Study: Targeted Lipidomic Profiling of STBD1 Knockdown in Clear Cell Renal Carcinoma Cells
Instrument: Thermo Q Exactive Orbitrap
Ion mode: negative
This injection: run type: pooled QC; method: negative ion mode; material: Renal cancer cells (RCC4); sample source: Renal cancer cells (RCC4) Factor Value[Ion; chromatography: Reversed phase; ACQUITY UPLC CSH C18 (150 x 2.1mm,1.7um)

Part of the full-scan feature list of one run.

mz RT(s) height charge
876.5511 606 3.4e4 -
992.5402 606 3.0e4 -
215.0922 606 2.3e4 -
229.9203 606 1.7e4 -
912.5957 607 1.7e5 1
842.5952 607 1.3e5 -
980.5825 607 6.8e4 1
1022.5543 607 5.4e4 1
210.9493 607 3.5e4 -
610.5424 607 3.4e4 -
950.6110 607 3.0e4 1
900.5557 609 1.5e5 1
613.5166 609 1.2e5 -
316.9481 609 9.8e4 -
754.5509 609 7.6e4 -
968.5430 609 7.2e4 1
1124.7317 609 6.6e4 -
704.5606 609 5.4e4 1
822.5406 609 4.9e4 1
220.1466 609 3.9e4 -
1036.5318 609 3.9e4 1
1048.5703 609 2.6e4 -
950.5684 609 2.3e4 -
959.5849 610 1.3e5 1
850.6425 610 1.0e5 1
1027.5730 610 4.9e4 -
892.6451 610 4.4e4 1
933.5717 610 3.0e4 -
962.5272 610 2.8e4 -
894.5395 610 2.3e4 -
574.4976 612 1.8e5 -
1440.8958 612 1.2e5 1
980.5209 612 8.3e4 1
800.6256 612 3.5e4 -
1048.5092 612 3.3e4 -
890.5290 612 3.1e4 -
906.5173 612 3.1e4 -
1042.4921 612 3.0e4 -
377.2731 612 2.8e4 -
958.5175 612 2.7e4 -
